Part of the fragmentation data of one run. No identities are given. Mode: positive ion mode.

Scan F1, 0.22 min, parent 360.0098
97.0303=23% 152.0225=27% 161.0270=23% 177.0061=22% 182.0337=60% 189.0079=25% 191.0386=100% 200.0439=43% 201.0069=49% 219.0181=44% 237.0283=25% 261.0290=70% 279.0385=93% 321.0472=23%

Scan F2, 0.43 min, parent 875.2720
353.0922=7% 362.0967=100% 363.0986=12% 364.0988=4% 533.1546=13% 533.6523=4%

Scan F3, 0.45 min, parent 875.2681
353.0937=3% 362.0972=100% 363.0988=9% 533.1550=12% 533.6616=4%

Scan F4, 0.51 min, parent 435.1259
97.0307=14% 158.9977=16% 170.9983=15% 182.0327=26% 189.0103=16% 191.0388=100% 200.0439=22% 219.0138=15% 261.0286=20% 272.0667=25% 277.0067=16% 279.0373=61% 321.0543=16% 353.0918=28%

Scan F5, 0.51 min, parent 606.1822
182.0368=14% 191.0383=13% 200.0479=15% 218.0900=10% 262.0830=8% 264.0685=17% 272.0650=19% 273.0288=8% 281.0701=27% 353.0919=73% 362.0997=100% 363.1005=23% 365.1054=19% 435.1244=22%

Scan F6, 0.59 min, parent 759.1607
204.0826=11% 261.0232=12% 277.0080=8% 279.0387=44% 321.0493=52% 381.0710=8% 393.0810=8% 417.0434=44% 419.0348=10% 435.0566=33% 437.0551=10% 483.1010=100% 484.1005=12% 603.1489=56%

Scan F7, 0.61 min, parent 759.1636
261.0320=26% 279.0425=55% 321.0497=100% 322.0517=18% 323.0426=10% 417.0439=27% 418.0598=13% 419.0437=18% 435.0530=55% 436.0631=13% 483.1035=97% 484.1021=20% 603.1415=46% 604.1595=14%

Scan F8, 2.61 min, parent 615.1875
247.0193=6% 301.0771=28% 323.0496=6% 337.1018=100% 338.1120=13% 371.0755=5% 394.1011=5% 426.0074=5% 428.0200=6% 452.0275=5% 476.9533=5% 481.1868=5% 489.1601=5% 494.0912=6%

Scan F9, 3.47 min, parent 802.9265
198.1221=14% 211.1431=7% 226.1176=79% 227.1201=10% 230.1151=10% 231.1007=10% 248.1223=14% 327.1677=13% 328.1468=13% 345.1772=100% 346.1792=27% 436.2536=7% 709.3499=11% 726.3555=7%

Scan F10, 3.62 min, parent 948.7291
182.0813=28% 183.1486=41% 201.1205=12% 211.1439=44% 213.0931=13% 226.0821=12% 228.1701=100% 229.1166=18% 243.1094=12% 327.2430=11% 357.1772=51% 858.8960=13% 859.4041=12% 888.1982=11%

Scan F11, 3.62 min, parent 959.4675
171.1115=4% 183.1497=20% 184.1518=5% 189.1244=8% 197.1306=3% 211.1442=22% 212.1444=5% 286.1769=100% 287.1797=14% 385.2468=5% 858.3992=3% 858.9009=5%

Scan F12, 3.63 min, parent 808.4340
136.0762=61% 169.1334=78% 183.1480=57% 205.1173=60% 252.1086=48% 280.1661=66% 365.2054=53% 427.7116=53% 448.2329=55% 476.2365=56% 572.3312=49% 578.2686=57% 691.3531=100% 729.4033=51%

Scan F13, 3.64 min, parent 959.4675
171.1154=4% 183.1502=23% 184.1527=5% 211.1447=19% 286.1744=100% 287.1771=19% 288.1835=3% 385.2439=5% 826.1246=3% 858.3979=5% 858.6577=4% 858.9049=3%

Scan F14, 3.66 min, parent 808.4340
136.0773=64% 169.1338=41% 183.1483=81% 205.1194=73% 211.1453=52% 252.1118=58% 280.1648=59% 282.1810=52% 450.2080=43% 476.2303=100% 572.3263=60% 578.2698=51% 691.3588=62% 729.4033=53%

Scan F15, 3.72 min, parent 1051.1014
101.0676=10% 138.0561=8% 183.1485=12% 184.1537=10% 211.1417=16% 228.1729=16% 324.2308=14% 354.1763=11% 414.2315=28% 415.2396=10% 453.2485=17% 552.3124=20% 875.5348=13% 1051.0940=100%

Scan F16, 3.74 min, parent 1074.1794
183.1487=14% 189.1265=6% 204.0836=8% 211.1422=32% 212.1532=6% 286.1760=100% 287.1750=10% 288.1784=7% 366.1426=7% 385.2442=7% 896.0803=5% 940.0977=7% 978.8031=14% 1074.1816=6%

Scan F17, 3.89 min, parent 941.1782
169.0978=28% 172.1057=28% 200.1013=50% 201.1076=34% 226.1191=59% 240.1718=36% 268.1686=100% 367.2342=82% 467.2616=30% 480.3195=29% 566.3284=28% 679.4100=29% 874.8161=23% 875.1483=42%

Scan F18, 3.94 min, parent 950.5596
136.0796=20% 233.1304=63% 261.1236=100% 262.1268=29% 279.1336=24% 354.1772=26% 376.1893=70% 453.2514=29% 552.3276=22% 664.4066=26% 762.4655=42% 762.9676=38% 763.4806=28% 950.5609=67%

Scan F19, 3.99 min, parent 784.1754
110.0718=63% 136.0754=49% 183.1488=90% 205.1179=54% 226.0817=54% 243.1086=100% 252.1089=47% 280.1632=64% 372.1516=88% 464.2262=45% 485.2320=47% 598.3243=43% 687.3784=45% 729.4042=57%

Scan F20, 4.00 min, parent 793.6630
110.0718=59% 132.0770=58% 159.1123=24% 198.0864=29% 199.1813=26% 205.1162=22% 209.0541=28% 215.1396=34% 226.0798=37% 243.1109=100% 355.1268=36% 372.1485=30% 448.2340=22% 485.2370=25%

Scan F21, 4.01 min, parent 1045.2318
169.1335=44% 197.1282=39% 226.0809=28% 243.1095=100% 280.1673=30% 298.1783=33% 372.1522=71% 426.2370=33% 448.2292=31% 485.2316=57% 572.3282=33% 598.3165=31% 729.4042=29% 862.4763=32%

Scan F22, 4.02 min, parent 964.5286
136.0771=38% 169.1333=46% 183.1480=42% 197.1266=46% 205.1162=39% 230.1127=36% 243.1335=100% 280.1663=96% 298.1776=50% 356.2151=61% 426.2389=69% 572.3314=47% 729.4039=51% 862.4629=61%

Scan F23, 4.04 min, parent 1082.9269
252.1124=51% 280.1649=63% 298.1788=55% 426.2391=62% 485.2306=86% 572.3349=67% 598.3212=86% 729.4059=62% 784.9435=62% 785.4411=78% 839.4515=74% 839.9539=55% 862.4773=100% 1082.9207=55%

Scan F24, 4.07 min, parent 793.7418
183.1505=52% 185.0951=21% 211.1451=51% 213.0878=100% 284.1230=52% 339.1999=65% 443.1399=27% 514.1773=47% 622.6860=22% 717.0614=30% 717.3943=23% 763.9240=94% 764.4260=76% 764.9229=32%

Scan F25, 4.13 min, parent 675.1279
120.0815=30% 129.1016=40% 217.1326=79% 226.1204=48% 226.1557=88% 245.1257=26% 339.2039=31% 339.2382=49% 444.2408=35% 456.2621=45% 507.2186=51% 573.3247=100% 574.3292=33% 640.3734=44%

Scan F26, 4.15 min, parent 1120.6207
197.1299=56% 199.1813=73% 227.1750=50% 243.1123=56% 372.1487=55% 426.2354=66% 448.2331=55% 572.3277=66% 598.3196=69% 711.4020=55% 784.9508=69% 862.4724=100% 895.9971=61% 1120.6207=99%

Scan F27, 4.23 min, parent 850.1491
101.0726=15% 226.1183=99% 323.1714=40% 324.1720=16% 327.1696=15% 341.1862=24% 355.2294=15% 436.2460=16% 438.2331=100% 439.2379=58% 440.2495=34% 493.2805=18% 624.3733=27% 824.4711=16%

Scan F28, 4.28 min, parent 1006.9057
147.0758=8% 226.1212=15% 233.1294=7% 244.1297=100% 245.1328=10% 246.1365=6% 295.1738=5% 323.1727=12% 354.1809=8% 407.1902=5% 453.2406=6% 504.2446=39% 505.2482=10% 552.3163=5%

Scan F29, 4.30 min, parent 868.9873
136.0737=44% 169.1343=47% 183.1484=54% 197.1264=49% 199.1808=100% 205.1174=85% 211.1442=48% 227.1767=98% 230.1145=50% 280.1681=72% 519.2681=58% 729.4000=50% 824.4958=43% 862.4763=50%

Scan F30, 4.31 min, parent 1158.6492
199.1806=42% 227.1757=100% 426.2372=31% 572.3251=29% 694.3813=27% 711.4020=27% 784.9466=27% 785.4376=26% 862.4798=36% 871.5045=30% 952.5259=36% 1143.6506=55% 1144.6571=43% 1158.6486=35%

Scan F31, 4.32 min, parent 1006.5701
136.0741=11% 144.0671=11% 147.0761=22% 204.0847=15% 213.1396=11% 227.0964=12% 244.1293=100% 245.1302=15% 323.1763=19% 354.1723=26% 504.2402=25% 505.2408=15% 889.5051=12% 1004.1245=17%

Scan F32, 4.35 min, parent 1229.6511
126.0572=8% 138.0546=45% 144.0647=9% 168.0656=35% 186.0752=28% 204.0864=100% 205.0930=18% 325.1809=17% 366.1380=99% 367.1423=16% 396.2197=11% 512.1932=17% 862.4642=10% 905.5770=8%

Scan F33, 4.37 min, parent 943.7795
169.1333=33% 183.1481=35% 205.1188=49% 211.1441=40% 228.1349=88% 230.1128=30% 280.1641=45% 299.1724=100% 365.2032=30% 376.1845=30% 412.2537=51% 525.3367=36% 572.8301=34% 729.4028=33%

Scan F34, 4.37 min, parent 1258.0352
211.1083=21% 228.1337=76% 299.1708=100% 412.2545=39% 413.2532=16% 448.2310=16% 525.3406=44% 784.9390=20% 785.4411=17% 862.4805=28% 863.4742=16% 1143.6475=30% 1144.6552=18% 1258.0372=25%

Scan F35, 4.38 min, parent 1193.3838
126.0558=10% 138.0542=42% 144.0631=8% 168.0649=52% 186.0754=32% 204.0872=64% 205.0842=8% 325.1862=21% 366.1365=100% 367.1436=14% 396.2242=14% 407.1638=9% 509.3083=11% 862.4766=10%

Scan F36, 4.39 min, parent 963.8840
226.1177=38% 233.1275=76% 234.1322=15% 243.1460=16% 261.1226=100% 262.1272=24% 279.1350=21% 323.1696=36% 354.1762=38% 376.1872=79% 377.1888=17% 453.2409=24% 475.2560=16% 905.4804=15%

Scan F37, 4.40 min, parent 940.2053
211.1434=22% 226.1185=18% 233.1278=69% 234.1372=17% 261.1233=100% 262.1273=26% 279.1305=21% 299.1687=17% 323.1731=29% 354.1785=40% 376.1870=90% 377.1861=22% 436.2585=24% 453.2398=22%

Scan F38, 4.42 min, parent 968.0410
169.1338=75% 197.1315=65% 211.1436=50% 226.1183=100% 233.1269=37% 280.1656=45% 325.1901=48% 376.1880=35% 426.2312=59% 522.7952=46% 523.2945=48% 729.3947=45% 763.4066=41% 965.0194=36%

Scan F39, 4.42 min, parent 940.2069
168.0637=24% 186.0766=23% 211.1406=33% 217.1175=22% 226.1209=49% 233.1276=64% 261.1239=74% 262.1360=18% 279.1353=34% 323.1690=34% 354.1777=50% 376.1867=100% 436.2606=20% 453.2487=17%

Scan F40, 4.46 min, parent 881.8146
115.0861=16% 186.0733=11% 198.1251=13% 212.1407=18% 226.1193=100% 323.1724=13% 341.1802=46% 381.2206=12% 436.2528=14% 533.3099=17% 719.3800=18% 721.4196=12% 788.4032=15% 879.4685=12%

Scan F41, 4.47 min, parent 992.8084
169.1335=100% 197.1284=96% 205.1188=63% 211.1444=81% 280.1657=76% 298.1760=53% 325.1852=69% 426.2342=96% 448.2305=54% 572.3223=86% 608.3712=54% 729.4026=54% 862.4744=82% 863.4738=52%

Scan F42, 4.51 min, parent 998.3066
136.0762=49% 169.1332=94% 183.1489=53% 197.1294=75% 205.1174=45% 211.1443=40% 280.1655=42% 325.1870=84% 495.2915=43% 572.3300=52% 608.3769=44% 721.4612=52% 862.4774=42% 998.2998=100%

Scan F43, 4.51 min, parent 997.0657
169.1324=100% 183.1489=65% 197.1302=85% 205.1172=56% 211.1435=58% 252.1076=46% 280.1642=69% 325.1857=50% 396.2212=49% 426.2368=53% 495.2940=47% 572.3289=51% 603.3465=50% 729.4006=49%

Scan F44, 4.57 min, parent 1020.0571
143.1187=35% 169.1331=100% 183.1486=55% 197.1246=40% 211.1437=43% 226.1202=41% 268.1669=32% 325.1871=76% 396.2232=75% 415.2546=39% 448.2232=39% 509.3118=61% 862.4764=45% 977.7819=30%

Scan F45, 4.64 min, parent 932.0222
110.0715=34% 183.1492=81% 199.1083=39% 211.1443=100% 217.1339=34% 226.1187=53% 326.2070=34% 507.2236=47% 626.8800=34% 640.3760=58% 640.8788=35% 641.3784=34% 753.4441=48% 932.0193=78%

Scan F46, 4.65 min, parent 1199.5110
197.1277=35% 211.1452=38% 226.1184=64% 323.1720=74% 354.1773=53% 408.2227=47% 426.2351=60% 572.3265=53% 784.9459=54% 785.4386=43% 862.4765=58% 890.0161=40% 1143.6495=100% 1144.6583=93%

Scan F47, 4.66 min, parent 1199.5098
211.1458=38% 226.1184=84% 226.1534=37% 282.1806=41% 323.1721=67% 354.1752=45% 426.2329=50% 572.3293=37% 784.9474=40% 862.4800=41% 889.5294=40% 905.5018=36% 1143.6497=100% 1144.6542=52%

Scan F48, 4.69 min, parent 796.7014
110.0719=46% 116.0695=67% 129.1017=100% 181.0968=28% 183.1487=43% 185.1648=32% 211.1447=58% 217.1312=68% 226.1186=95% 245.1276=44% 339.2030=41% 428.2817=52% 507.2270=35% 739.4658=40%

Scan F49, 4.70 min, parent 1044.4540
169.1320=32% 183.1510=32% 185.1272=40% 197.1273=29% 205.1160=35% 211.1436=29% 226.1182=100% 226.1541=32% 280.1642=37% 323.1735=39% 354.1778=95% 453.2451=32% 890.0200=32% 1038.6184=45%

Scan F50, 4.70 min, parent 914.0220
157.1323=25% 183.1500=36% 185.1288=30% 211.1434=31% 226.1180=100% 243.1447=21% 323.1708=52% 354.1743=62% 395.2631=22% 453.2451=26% 604.8268=24% 620.3757=30% 812.4343=22% 873.5619=26%

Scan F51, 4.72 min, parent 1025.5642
169.1387=16% 183.1490=12% 197.1279=13% 198.1240=8% 211.1439=17% 226.1178=56% 227.1161=7% 230.1154=11% 261.1261=8% 345.1765=100% 346.1807=12% 436.2528=13% 437.2517=10% 452.2780=12%

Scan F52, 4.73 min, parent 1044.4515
185.1283=41% 211.1439=43% 226.1192=100% 228.1357=30% 243.1435=35% 280.1643=35% 354.1795=70% 453.2462=47% 711.4036=30% 729.3983=34% 863.4739=29% 889.5178=32% 890.0108=33% 905.4837=30%

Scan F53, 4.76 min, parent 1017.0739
169.1352=66% 183.1508=50% 197.1261=100% 205.1183=28% 211.1455=33% 226.1171=34% 280.1646=44% 282.1785=25% 325.1875=58% 396.2318=49% 408.2338=27% 509.2964=26% 572.3276=27% 578.3073=26%

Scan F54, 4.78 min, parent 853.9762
129.1021=46% 183.1497=52% 197.1281=43% 211.1442=78% 217.1338=100% 226.1158=56% 326.2060=37% 328.1667=46% 339.2022=46% 441.2504=38% 507.2221=85% 777.4218=39% 816.1141=38% 845.4209=34%

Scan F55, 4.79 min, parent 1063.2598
115.0881=9% 183.1473=11% 198.1232=11% 226.1180=46% 230.1168=7% 231.1108=7% 328.1507=11% 345.1775=100% 346.1803=13% 408.2597=9% 436.2586=21% 437.2609=7% 780.4163=11% 781.4338=11%

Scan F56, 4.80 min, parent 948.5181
110.0708=23% 183.1496=35% 185.0928=31% 211.1461=49% 226.1192=34% 245.1295=23% 268.1286=100% 286.1396=89% 326.2064=24% 371.2292=29% 381.2135=57% 399.2232=39% 507.2246=42% 948.5178=34%

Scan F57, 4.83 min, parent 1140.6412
183.1491=38% 198.1244=26% 226.1191=100% 323.1729=39% 327.1628=30% 354.1779=34% 355.2323=27% 436.2536=43% 453.2449=33% 511.2865=48% 624.3719=68% 697.3660=26% 1051.5975=57% 1052.5969=26%

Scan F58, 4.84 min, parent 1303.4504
183.1501=32% 226.1195=100% 323.1721=32% 422.2366=31% 436.2571=48% 440.2475=38% 511.2850=70% 624.3725=78% 696.4089=29% 862.4787=32% 1051.5990=78% 1052.5992=45% 1143.6478=41% 1144.6647=35%

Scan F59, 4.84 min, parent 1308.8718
226.1179=100% 226.1570=27% 323.1714=34% 355.2341=52% 436.2501=59% 453.2431=26% 511.2862=30% 572.3267=26% 624.3726=41% 697.3681=35% 862.4764=34% 1051.5925=59% 1052.5887=33% 1143.6522=37%

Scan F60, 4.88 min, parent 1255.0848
183.1500=55% 211.1443=51% 226.1177=100% 268.1634=56% 340.1633=57% 363.1666=53% 410.2386=66% 453.2501=60% 566.3275=63% 911.4941=98% 912.5048=60% 1074.5659=57% 1242.6709=60% 1243.1738=59%

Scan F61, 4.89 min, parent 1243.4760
204.0859=34% 211.1425=39% 226.1182=100% 268.1646=34% 318.1465=43% 340.1636=40% 358.1961=56% 410.2373=47% 437.2130=32% 465.2110=37% 473.2401=32% 550.2999=34% 584.3110=54% 584.8121=33%

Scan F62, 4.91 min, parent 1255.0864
211.1456=48% 226.1188=100% 268.1650=76% 340.1610=52% 363.1678=52% 367.2317=60% 410.2394=97% 453.2444=52% 465.2108=40% 566.3309=62% 911.4949=78% 912.4996=48% 1074.5571=40% 1242.6707=90%

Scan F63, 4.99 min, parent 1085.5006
183.1483=50% 198.1252=25% 211.1443=46% 226.1187=100% 268.1643=23% 323.1736=21% 327.1691=20% 366.1392=15% 410.2406=18% 436.2550=26% 453.2455=25% 473.2383=16% 598.3029=15% 624.3652=19%

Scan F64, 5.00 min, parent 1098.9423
169.1351=26% 183.1493=42% 211.1443=62% 226.1189=100% 226.1519=22% 227.1047=22% 268.1305=31% 286.1362=26% 323.1720=37% 339.2044=24% 354.1815=25% 381.2161=22% 436.2597=29% 624.3784=22%

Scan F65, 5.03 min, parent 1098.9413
110.0718=18% 183.1485=41% 198.1243=22% 204.0875=16% 211.1439=34% 226.1182=100% 323.1734=27% 327.1669=16% 354.1774=14% 436.2567=33% 453.2483=15% 511.2872=22% 598.2988=14% 624.3698=22%

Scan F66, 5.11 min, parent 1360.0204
129.1008=20% 183.1471=29% 198.1304=21% 204.0832=27% 211.1436=28% 226.1196=59% 226.1563=21% 323.1722=33% 410.2429=20% 436.2599=44% 458.2583=100% 459.2610=29% 668.4252=21% 697.3696=23%

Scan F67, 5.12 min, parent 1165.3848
115.0869=17% 169.1335=18% 183.1480=39% 203.1201=44% 211.1445=32% 226.1188=100% 226.1531=17% 323.1705=31% 327.1657=31% 436.2546=42% 511.2869=26% 598.3078=26% 697.3693=17% 1143.6394=17%

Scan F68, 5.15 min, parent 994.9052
183.1495=48% 198.1225=19% 203.1212=26% 211.1434=37% 217.1322=17% 226.1189=100% 268.1322=18% 323.1689=34% 354.1793=23% 436.2545=33% 453.2463=25% 511.2918=18% 624.3725=37% 697.3661=20%

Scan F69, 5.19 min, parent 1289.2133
169.1322=20% 211.1474=20% 226.1185=100% 268.1673=22% 318.1397=28% 323.1725=24% 340.1617=24% 367.2357=28% 410.2354=36% 436.2565=39% 453.2424=23% 480.3152=28% 566.3287=25% 911.5024=40%

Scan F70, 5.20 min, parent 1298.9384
101.0725=33% 183.1494=34% 197.1272=24% 211.1442=55% 226.1181=100% 323.1667=23% 327.1682=28% 436.2555=38% 470.2383=24% 511.2843=38% 598.3053=26% 697.3620=23% 1059.6068=26% 1143.6428=24%

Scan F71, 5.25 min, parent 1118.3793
183.1466=21% 197.1289=23% 211.1464=55% 217.1388=22% 226.1179=100% 268.1673=31% 323.1747=26% 339.2018=23% 340.1589=26% 354.1740=24% 408.2567=26% 436.2550=27% 453.2425=20% 578.2938=25%

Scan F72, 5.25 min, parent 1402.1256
183.1485=15% 211.1439=16% 226.1182=100% 227.1212=31% 305.1611=13% 309.1549=15% 323.1672=20% 410.2359=28% 436.2518=58% 470.2549=21% 566.3291=15% 598.3065=17% 862.4672=17% 905.4824=16%

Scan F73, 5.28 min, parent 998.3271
110.0714=17% 169.1313=16% 183.1494=40% 197.1273=23% 198.1224=18% 211.1451=48% 226.1187=100% 226.1545=20% 323.1696=24% 354.1794=22% 436.2533=20% 453.2513=17% 624.3722=24% 946.5361=17%

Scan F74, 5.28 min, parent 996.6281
169.1356=18% 183.1488=36% 197.1285=14% 198.1232=26% 211.1430=38% 212.1439=16% 226.1186=100% 226.1546=17% 282.1821=14% 323.1703=22% 354.1768=17% 436.2510=18% 453.2484=19% 624.3709=21%

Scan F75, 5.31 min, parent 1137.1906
169.1335=31% 183.1503=42% 198.1250=27% 211.1429=42% 226.1183=100% 257.1252=27% 268.1646=34% 323.1685=39% 410.2370=29% 436.2522=37% 453.2557=32% 473.2367=25% 566.3310=31% 862.4631=24%

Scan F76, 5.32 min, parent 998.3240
169.1339=24% 183.1502=52% 198.1269=25% 211.1446=35% 217.1325=22% 226.1181=100% 257.1265=26% 261.1232=22% 323.1675=41% 354.1783=20% 367.2275=21% 511.2914=20% 566.3254=22% 624.3633=33%

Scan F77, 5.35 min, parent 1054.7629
169.1339=24% 183.1489=36% 197.1270=29% 203.1221=41% 211.1449=58% 226.1180=100% 229.1377=43% 323.1719=34% 327.1694=27% 354.1779=28% 436.2557=22% 511.2844=23% 598.2984=29% 624.3716=41%

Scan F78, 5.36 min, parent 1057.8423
183.1485=68% 197.1264=26% 198.1239=41% 203.1232=32% 205.1193=27% 211.1447=48% 226.1177=100% 229.1347=51% 257.1312=32% 323.1743=27% 327.1647=33% 354.1763=42% 436.2551=37% 453.2429=37%

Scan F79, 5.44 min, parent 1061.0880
130.0676=19% 183.1468=41% 198.1227=18% 203.1221=17% 211.1451=41% 226.1177=100% 227.1197=19% 228.1386=18% 229.1349=32% 257.1260=27% 323.1712=23% 436.2560=29% 552.3091=18% 624.3766=28%

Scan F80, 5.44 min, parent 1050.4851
183.1493=44% 198.1249=42% 203.1220=32% 211.1448=61% 226.1177=100% 229.1359=26% 298.1749=20% 323.1674=25% 354.1804=23% 436.2508=33% 453.2457=34% 470.2496=21% 511.2914=23% 624.3660=30%

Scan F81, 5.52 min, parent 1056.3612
155.1179=24% 183.1501=51% 198.1259=32% 203.1227=25% 211.1427=42% 226.1190=100% 229.1373=26% 231.1140=21% 309.1560=31% 323.1721=30% 354.1748=21% 436.2627=35% 453.2489=21% 624.3798=27%

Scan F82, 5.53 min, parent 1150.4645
110.0735=29% 169.1347=41% 183.1477=30% 203.1186=24% 211.1450=42% 226.1200=100% 323.1741=40% 327.1659=26% 436.2559=26% 453.2449=22% 511.2903=26% 512.2908=22% 624.3680=30% 784.9359=26%

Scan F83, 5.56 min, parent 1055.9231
169.1324=39% 183.1475=59% 197.1283=30% 198.1237=26% 203.1235=34% 211.1454=39% 226.1187=100% 309.1537=24% 323.1698=25% 327.1643=23% 354.1738=31% 437.2579=27% 452.2850=25% 507.2226=28%

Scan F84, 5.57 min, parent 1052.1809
115.0860=24% 183.1483=45% 197.1270=27% 203.1204=35% 211.1429=93% 226.1192=100% 261.1277=24% 310.2082=31% 323.1709=44% 354.1769=29% 436.2545=27% 453.2419=24% 474.2678=26% 624.3616=41%

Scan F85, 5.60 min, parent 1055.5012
183.1474=27% 203.1184=26% 211.1446=27% 226.1192=100% 229.1390=15% 323.1681=27% 327.1636=21% 340.2094=16% 354.1749=21% 388.1633=23% 436.2585=27% 470.2277=16% 648.4371=16% 777.4285=17%

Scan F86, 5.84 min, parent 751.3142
166.1094=7% 203.0995=7% 208.9641=8% 292.9847=9% 313.9688=7% 337.1048=12% 349.9247=7% 367.1970=7% 371.1658=8% 437.1924=100% 438.1987=22% 541.0084=7% 541.0879=7% 546.9202=7%

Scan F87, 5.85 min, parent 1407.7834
84.0805=39% 136.0760=90% 193.0976=42% 201.1235=49% 226.1210=51% 290.1166=34% 1396.6783=37% 1399.1512=40% 1403.5914=32% 1404.4055=36% 1404.6873=34% 1405.9176=49% 1406.0535=33% 1406.1687=100%

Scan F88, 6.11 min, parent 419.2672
211.1012=10% 212.1043=4% 229.1097=15% 247.1225=50% 248.1262=9% 265.1323=100% 266.1352=11% 267.1336=3% 283.1435=13% 419.2697=4%

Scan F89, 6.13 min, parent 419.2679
211.1004=16% 224.0134=3% 229.1121=15% 247.1214=34% 265.1324=100% 266.1328=10% 283.1422=23%

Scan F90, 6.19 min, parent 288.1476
135.0081=6% 183.0187=6% 187.1290=6% 211.1003=13% 214.1623=8% 229.1105=29% 233.1128=7% 246.9894=9% 247.1212=50% 248.1303=7% 265.1319=100% 266.1347=8% 283.1379=22% 286.1974=7%

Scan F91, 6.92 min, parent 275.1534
137.0285=5% 165.0056=2% 187.0615=4% 197.1793=3% 219.1104=2% 219.1739=4% 223.0436=3% 223.1576=3% 231.0918=3% 239.1346=30% 240.1353=9% 257.1402=34% 258.1474=9% 275.1534=100%

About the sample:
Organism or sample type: Homo sapiens
Acquired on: maXis
Study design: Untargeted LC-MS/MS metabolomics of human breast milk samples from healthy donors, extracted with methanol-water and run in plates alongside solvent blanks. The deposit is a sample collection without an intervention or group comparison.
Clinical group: healthy
Method: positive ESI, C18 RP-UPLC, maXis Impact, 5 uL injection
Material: breast milk
Extract: methanol-water (4:1)
Tags: breast milk, GNPS, SEED CMI
MassIVE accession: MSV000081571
